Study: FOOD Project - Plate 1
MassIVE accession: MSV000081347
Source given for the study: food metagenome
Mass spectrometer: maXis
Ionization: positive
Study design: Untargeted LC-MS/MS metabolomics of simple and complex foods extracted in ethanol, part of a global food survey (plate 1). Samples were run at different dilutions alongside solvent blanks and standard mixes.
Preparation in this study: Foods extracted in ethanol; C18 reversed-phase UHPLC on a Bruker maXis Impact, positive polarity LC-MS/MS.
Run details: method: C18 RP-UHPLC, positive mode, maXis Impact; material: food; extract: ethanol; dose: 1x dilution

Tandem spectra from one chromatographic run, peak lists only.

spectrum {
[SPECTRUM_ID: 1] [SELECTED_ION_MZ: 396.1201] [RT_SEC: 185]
Product m/z;height
186.115;53
208.095;999
209.097;291
210.104;43
211.144;159
243.087;44
351.181;47
371.239;51
393.211;354
394.214;163
}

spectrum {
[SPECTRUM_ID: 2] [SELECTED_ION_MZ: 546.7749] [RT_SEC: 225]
Product m/z;height
70.067;60
84.082;77
104.053;70
129.104;207
133.084;68
136.074;68
144.079;85
146.058;197
154.049;53
159.093;298
171.079;69
183.150;199
188.070;999
189.077;122
201.126;50
205.097;369
211.146;103
217.086;118
230.138;133
309.163;64
318.176;68
345.179;56
415.232;64
446.225;102
485.235;88
511.252;54
529.265;80
}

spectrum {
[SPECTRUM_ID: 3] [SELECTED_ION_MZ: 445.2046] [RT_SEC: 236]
Product m/z;height
249.030;37
267.033;13
275.072;13
291.041;19
313.162;21
333.079;296
334.083;54
335.092;27
347.144;22
423.079;20
445.205;999
}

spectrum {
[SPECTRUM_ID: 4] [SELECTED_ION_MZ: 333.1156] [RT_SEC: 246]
Product m/z;height
113.964;96
149.059;159
224.971;58
226.965;87
228.983;74
233.054;71
234.975;50
240.982;82
246.994;105
251.062;143
263.000;98
265.019;200
266.019;71
267.030;104
269.070;184
283.032;153
285.046;166
287.084;999
288.089;97
289.087;67
303.057;453
304.057;76
305.096;367
}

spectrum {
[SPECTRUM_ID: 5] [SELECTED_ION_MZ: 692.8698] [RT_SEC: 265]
Product m/z;height
120.080;839
121.083;125
169.099;70
199.107;53
204.132;70
217.133;180
219.152;116
227.103;307
245.128;118
267.149;999
268.150;226
295.146;899
296.149;190
326.170;297
327.178;100
351.200;150
352.208;52
394.211;254
395.220;166
445.247;64
450.269;85
461.245;78
465.244;75
471.226;69
496.268;74
570.302;85
676.362;351
677.365;192
}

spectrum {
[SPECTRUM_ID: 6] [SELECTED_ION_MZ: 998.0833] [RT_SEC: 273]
Product m/z;height
101.071;147
136.075;117
183.147;75
211.146;133
230.115;79
231.171;117
249.159;246
258.109;428
277.155;230
292.129;101
324.229;90
405.214;566
406.217;106
421.175;123
441.306;316
506.261;105
534.258;527
535.262;192
730.381;154
730.957;168
731.455;98
843.462;221
844.468;84
882.496;143
883.004;133
939.044;130
939.547;115
998.083;999
}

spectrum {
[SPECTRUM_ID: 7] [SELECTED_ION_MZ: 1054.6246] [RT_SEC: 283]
Product m/z;height
86.096;122
136.075;359
181.099;140
199.181;237
211.144;231
227.176;545
231.169;175
258.109;275
292.130;530
293.133;126
324.228;127
390.238;254
405.215;134
407.266;174
421.172;446
441.306;400
442.310;130
518.298;366
534.260;236
619.344;205
647.342;769
648.345;290
843.466;170
939.039;153
939.541;173
956.548;179
996.086;130
1054.625;999
}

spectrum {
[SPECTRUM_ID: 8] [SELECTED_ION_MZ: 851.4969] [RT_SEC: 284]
Product m/z;height
70.066;288
86.096;237
169.133;633
183.149;334
197.129;144
211.145;539
212.148;101
231.169;806
232.172;113
310.214;132
324.229;271
338.135;594
409.208;682
410.214;177
437.204;999
438.208;268
441.307;555
442.313;133
510.801;118
517.817;106
522.293;106
550.284;411
551.291;154
575.503;326
607.308;191
630.843;100
679.369;122
711.402;112
}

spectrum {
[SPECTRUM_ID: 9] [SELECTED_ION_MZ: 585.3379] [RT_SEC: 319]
Product m/z;height
123.117;232
159.066;135
202.108;63
216.124;999
217.126;107
324.218;62
371.219;210
585.339;260
}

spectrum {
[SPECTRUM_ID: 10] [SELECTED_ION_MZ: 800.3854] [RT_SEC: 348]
Product m/z;height
140.070;116
152.070;317
184.073;65
188.090;125
206.103;70
220.040;133
294.076;94
335.258;999
336.259;171
350.147;45
536.281;124
537.288;80
554.288;978
555.290;276
584.294;133
585.305;103
602.313;147
603.311;47
764.360;96
800.380;97
}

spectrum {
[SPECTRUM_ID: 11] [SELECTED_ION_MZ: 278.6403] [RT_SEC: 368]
Product m/z;height
104.107;716
112.991;255
125.001;426
131.004;222
136.930;182
139.034;103
149.012;140
154.918;97
154.942;310
172.953;218
180.959;298
184.073;999
185.075;96
198.970;256
210.963;107
216.980;266
228.982;278
240.099;119
246.989;131
277.140;150
}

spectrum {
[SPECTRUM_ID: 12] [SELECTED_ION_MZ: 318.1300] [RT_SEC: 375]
Product m/z;height
81.071;83
95.085;70
109.100;55
118.918;60
123.118;52
133.100;58
136.930;825
154.942;990
172.952;999
190.962;841
192.958;202
208.974;64
210.967;359
212.981;87
214.963;80
226.043;63
228.978;527
230.992;60
237.032;60
246.991;283
255.041;205
273.053;65
280.973;75
298.985;78
316.321;83
}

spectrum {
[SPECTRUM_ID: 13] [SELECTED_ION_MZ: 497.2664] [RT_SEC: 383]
Product m/z;height
120.966;75
195.003;120
228.978;84
337.199;72
337.274;348
338.276;79
377.264;66
439.220;129
455.189;78
457.232;999
458.235;142
473.197;919
474.200;249
475.199;47
}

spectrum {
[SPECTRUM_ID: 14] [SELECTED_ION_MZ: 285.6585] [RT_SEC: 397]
Product m/z;height
86.096;312
104.106;687
112.991;253
118.923;124
125.002;188
131.002;197
136.932;317
149.013;495
154.942;202
172.953;487
180.957;350
184.074;999
190.964;159
198.966;305
210.971;126
216.980;622
228.981;500
258.046;188
}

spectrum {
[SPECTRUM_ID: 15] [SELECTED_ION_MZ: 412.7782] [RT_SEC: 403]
Product m/z;height
81.069;48
86.095;60
125.002;70
155.010;77
163.017;121
181.028;50
184.074;107
261.224;49
319.196;130
337.204;999
338.212;177
339.216;77
355.217;105
356.220;63
357.234;61
359.209;41
359.247;102
}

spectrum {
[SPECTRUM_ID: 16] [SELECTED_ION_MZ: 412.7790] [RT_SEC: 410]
Product m/z;height
81.070;48
86.096;117
119.084;68
121.100;62
124.999;141
163.014;163
180.957;45
181.027;47
184.076;93
216.984;48
319.195;272
337.205;999
338.210;330
339.217;161
341.205;67
341.237;124
355.216;131
359.247;109
}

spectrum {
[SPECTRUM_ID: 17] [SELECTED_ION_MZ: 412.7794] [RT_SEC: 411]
Product m/z;height
86.097;75
121.102;41
124.998;48
163.014;126
181.025;41
184.071;69
319.197;154
320.198;54
337.204;999
338.203;129
339.217;115
341.239;49
355.220;165
359.247;107
}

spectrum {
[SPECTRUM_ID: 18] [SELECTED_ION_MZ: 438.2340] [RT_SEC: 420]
Product m/z;height
337.178;999
338.181;217
393.242;74
438.233;154
}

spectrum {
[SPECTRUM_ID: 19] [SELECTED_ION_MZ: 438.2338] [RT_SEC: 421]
Product m/z;height
337.178;999
338.182;178
393.239;109
438.236;149
}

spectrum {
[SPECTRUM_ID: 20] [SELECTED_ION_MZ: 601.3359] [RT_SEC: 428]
Product m/z;height
98.985;54
155.011;129
173.020;42
261.038;41
335.076;52
341.306;999
342.309;232
}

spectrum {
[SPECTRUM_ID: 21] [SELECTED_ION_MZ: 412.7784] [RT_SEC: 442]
Product m/z;height
86.098;90
124.999;130
163.016;156
184.072;104
319.197;212
337.205;999
338.210;241
339.220;110
341.236;93
355.215;214
356.221;54
357.232;62
359.249;102
}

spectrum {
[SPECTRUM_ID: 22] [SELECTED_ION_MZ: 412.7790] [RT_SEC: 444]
Product m/z;height
86.096;131
125.000;79
163.016;129
184.072;104
319.197;238
320.199;51
337.206;999
338.210;196
339.218;103
341.234;55
355.215;167
359.248;129
}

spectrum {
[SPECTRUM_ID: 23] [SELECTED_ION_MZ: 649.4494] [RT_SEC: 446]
Product m/z;height
184.073;77
264.265;161
508.399;65
647.445;30
647.520;132
649.450;999
}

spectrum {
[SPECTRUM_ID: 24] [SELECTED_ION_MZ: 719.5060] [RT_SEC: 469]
Product m/z;height
89.057;49
133.085;163
177.113;89
184.073;239
265.255;46
282.281;129
306.278;171
308.295;999
309.297;190
313.275;86
575.505;102
576.514;54
577.520;327
578.522;108
}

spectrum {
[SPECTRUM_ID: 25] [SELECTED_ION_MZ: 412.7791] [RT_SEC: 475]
Product m/z;height
86.097;105
124.999;97
163.015;160
181.027;61
184.072;89
198.970;41
216.981;48
319.193;163
337.206;999
338.211;263
339.215;79
341.236;79
355.217;131
356.222;48
359.246;141
}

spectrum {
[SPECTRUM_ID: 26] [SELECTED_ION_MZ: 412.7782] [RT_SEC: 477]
Product m/z;height
86.094;81
124.999;91
163.015;162
181.026;55
184.074;116
319.196;173
320.201;47
337.205;999
338.208;181
339.219;101
341.236;68
355.214;190
359.245;125
}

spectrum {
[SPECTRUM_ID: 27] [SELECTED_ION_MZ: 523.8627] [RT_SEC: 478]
Product m/z;height
85.103;161
89.059;722
102.069;152
133.086;999
134.090;150
144.078;272
166.091;210
177.111;707
184.073;403
221.136;185
377.212;228
}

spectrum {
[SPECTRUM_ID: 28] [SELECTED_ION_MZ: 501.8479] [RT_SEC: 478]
Product m/z;height
80.055;75
89.059;422
102.067;85
113.059;76
124.081;102
133.086;999
144.077;169
166.090;133
177.113;387
184.073;85
283.180;75
289.160;84
333.189;204
337.198;72
377.214;218
399.271;77
421.245;118
481.265;80
}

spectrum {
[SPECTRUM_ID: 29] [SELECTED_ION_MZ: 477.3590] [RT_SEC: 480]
Product m/z;height
89.059;148
133.084;253
177.114;72
184.075;69
251.048;725
252.051;89
307.110;999
308.116;163
325.118;58
333.187;75
363.173;948
364.175;191
377.213;50
419.236;65
}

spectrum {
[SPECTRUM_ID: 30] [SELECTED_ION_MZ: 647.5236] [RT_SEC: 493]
Product m/z;height
184.071;53
252.268;36
264.269;403
265.270;87
282.278;66
369.300;97
370.307;49
383.318;70
391.283;36
537.490;112
538.494;60
559.462;68
560.475;37
644.598;529
645.601;251
647.522;999
}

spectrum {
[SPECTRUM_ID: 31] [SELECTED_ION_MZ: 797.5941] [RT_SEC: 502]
Product m/z;height
146.982;118
184.073;999
185.077;45
221.068;77
625.520;52
655.568;190
656.572;98
749.510;54
786.601;66
787.596;46
}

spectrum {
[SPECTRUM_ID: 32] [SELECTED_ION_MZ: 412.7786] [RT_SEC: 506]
Product m/z;height
86.098;72
125.000;53
163.014;124
184.073;100
319.194;188
323.230;48
337.204;999
338.209;149
339.221;75
341.240;87
355.218;87
359.248;122
}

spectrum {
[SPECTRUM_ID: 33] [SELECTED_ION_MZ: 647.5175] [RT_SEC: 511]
Product m/z;height
184.074;999
185.077;59
264.272;59
644.594;117
645.601;41
647.521;145
}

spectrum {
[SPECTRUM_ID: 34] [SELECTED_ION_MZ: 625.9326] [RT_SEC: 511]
Product m/z;height
133.086;52
184.074;272
236.238;208
237.240;55
252.270;98
254.248;50
264.268;775
265.272;215
282.280;125
341.304;44
540.008;64
541.007;79
604.604;72
605.607;41
622.030;240
623.032;999
624.037;215
}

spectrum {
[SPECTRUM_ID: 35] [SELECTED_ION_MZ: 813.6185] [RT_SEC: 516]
Product m/z;height
146.982;262
184.073;999
185.077;57
604.539;48
605.548;73
626.520;74
627.527;128
628.535;50
750.510;56
751.520;155
752.525;47
809.586;64
810.594;277
811.599;106
}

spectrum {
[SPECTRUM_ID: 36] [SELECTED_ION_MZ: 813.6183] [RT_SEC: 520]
Product m/z;height
146.981;259
184.074;999
185.077;69
605.544;59
626.520;70
627.529;107
628.535;41
750.512;57
751.520;146
752.529;56
809.587;65
810.594;286
811.601;110
}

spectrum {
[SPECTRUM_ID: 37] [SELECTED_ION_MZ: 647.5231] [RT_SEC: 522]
Product m/z;height
86.097;43
184.074;999
185.078;40
264.270;85
644.598;122
645.598;67
647.524;196
}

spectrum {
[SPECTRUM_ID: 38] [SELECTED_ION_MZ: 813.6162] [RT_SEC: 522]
Product m/z;height
146.982;255
184.074;999
185.076;57
604.537;43
605.547;63
626.522;79
627.528;111
750.513;62
751.521;140
752.523;46
809.587;66
810.596;256
811.603;107
}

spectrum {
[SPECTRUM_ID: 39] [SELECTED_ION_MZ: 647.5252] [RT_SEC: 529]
Product m/z;height
95.084;54
109.101;55
184.073;221
264.267;174
282.277;53
369.301;52
383.319;69
537.486;174
559.473;68
644.595;391
645.594;186
647.522;999
}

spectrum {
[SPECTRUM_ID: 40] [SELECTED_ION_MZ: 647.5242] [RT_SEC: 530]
Product m/z;height
184.073;189
264.269;108
369.301;125
370.305;46
383.319;81
537.487;92
538.491;43
559.474;56
644.595;304
645.595;158
647.524;999
}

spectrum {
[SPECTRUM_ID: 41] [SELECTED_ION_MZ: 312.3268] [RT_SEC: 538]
Product m/z;height
88.076;139
312.327;999
}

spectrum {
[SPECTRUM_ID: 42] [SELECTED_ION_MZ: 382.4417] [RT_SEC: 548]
Product m/z;height
382.366;42
382.442;999
}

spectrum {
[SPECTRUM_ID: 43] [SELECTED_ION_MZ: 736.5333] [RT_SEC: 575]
Product m/z;height
184.074;999
185.075;41
734.567;93
736.532;723
}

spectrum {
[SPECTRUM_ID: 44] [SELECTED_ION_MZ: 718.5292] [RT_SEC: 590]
Product m/z;height
87.044;66
117.090;100
157.103;53
175.133;93
184.074;595
185.075;49
233.174;97
306.276;46
308.296;114
339.287;47
351.731;42
380.243;66
389.249;53
409.268;96
447.293;177
467.310;93
467.802;60
505.329;44
563.371;66
575.512;53
577.520;999
578.525;277
579.530;188
580.528;51
583.391;74
621.420;67
679.409;41
679.454;71
}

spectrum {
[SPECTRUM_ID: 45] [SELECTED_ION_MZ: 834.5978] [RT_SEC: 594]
Product m/z;height
86.098;55
146.982;297
184.073;999
629.551;63
630.548;46
651.533;285
652.531;101
775.523;273
776.533;103
834.599;345
}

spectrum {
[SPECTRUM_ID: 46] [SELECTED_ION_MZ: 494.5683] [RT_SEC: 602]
Product m/z;height
187.036;47
494.566;999
}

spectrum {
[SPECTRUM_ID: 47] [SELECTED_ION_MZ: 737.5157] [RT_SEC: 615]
Product m/z;height
263.237;109
306.280;57
337.272;49
599.504;999
600.507;304
601.513;40
621.421;42
}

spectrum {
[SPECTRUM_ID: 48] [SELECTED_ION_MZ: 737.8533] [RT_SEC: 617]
Product m/z;height
117.091;50
175.135;57
263.237;101
306.278;55
337.276;82
447.294;42
496.332;40
599.505;999
600.506;338
}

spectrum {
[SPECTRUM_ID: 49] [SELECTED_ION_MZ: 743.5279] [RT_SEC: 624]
Product m/z;height
99.082;76
108.086;67
117.090;85
157.121;82
175.134;117
184.072;104
186.125;80
233.177;66
263.237;122
337.274;101
380.244;80
389.250;109
409.265;151
438.286;135
447.292;163
467.310;99
496.336;137
505.334;91
525.354;96
554.369;70
563.375;87
599.502;999
600.506;428
601.511;88
605.550;121
621.423;124
679.459;75
737.501;77
}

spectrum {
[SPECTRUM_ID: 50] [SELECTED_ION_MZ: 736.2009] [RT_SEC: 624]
Product m/z;height
81.069;112
117.090;166
175.131;180
186.127;130
233.175;162
337.273;82
380.243;99
389.250;102
409.266;207
409.768;104
410.260;78
438.293;153
438.794;107
447.290;234
467.310;143
468.312;78
496.329;110
496.833;89
505.329;152
525.348;95
554.376;122
554.870;125
563.374;95
583.386;83
599.505;999
600.506;224
621.422;172
679.460;79
}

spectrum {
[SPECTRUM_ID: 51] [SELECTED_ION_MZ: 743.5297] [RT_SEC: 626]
Product m/z;height
117.093;155
157.105;120
175.133;282
184.074;127
186.125;105
244.168;108
263.236;140
306.282;116
337.274;133
380.243;122
389.253;135
409.273;191
438.289;209
438.789;147
447.292;289
467.312;220
505.335;160
525.347;182
554.369;127
563.377;152
599.503;999
600.508;622
601.508;105
605.554;179
621.417;162
679.459;187
737.505;176
740.244;129
}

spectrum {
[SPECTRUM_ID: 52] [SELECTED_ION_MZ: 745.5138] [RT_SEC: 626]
Product m/z;height
117.091;195
175.135;94
184.073;113
186.125;90
313.198;89
380.244;142
389.254;111
409.270;251
409.770;108
438.289;239
447.291;183
467.309;200
467.810;133
496.329;213
496.840;137
505.331;114
525.349;205
525.863;86
563.379;110
583.396;198
601.504;98
605.549;203
606.557;104
621.421;144
679.464;132
680.464;109
737.514;112
745.512;999
}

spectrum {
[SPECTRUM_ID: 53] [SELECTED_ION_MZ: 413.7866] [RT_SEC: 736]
Product m/z;height
86.097;174
124.999;181
154.941;66
163.016;265
172.953;50
180.956;73
181.027;90
184.074;122
190.965;49
198.966;54
216.977;62
228.979;61
258.042;42
319.195;47
320.198;49
321.212;164
323.226;41
337.204;498
338.208;159
339.221;999
340.224;217
341.237;195
355.213;92
357.231;410
358.232;103
359.246;258
360.254;75
377.258;46
}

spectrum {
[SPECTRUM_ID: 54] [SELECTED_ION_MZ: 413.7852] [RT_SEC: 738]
Product m/z;height
86.096;174
125.001;190
136.932;75
154.943;100
163.016;263
172.951;63
181.028;46
184.074;153
190.963;72
198.968;58
210.966;50
319.195;80
321.210;120
337.206;465
338.207;88
339.222;999
340.224;143
341.232;164
342.238;60
355.216;101
357.232;438
358.237;85
359.245;176
360.252;74
}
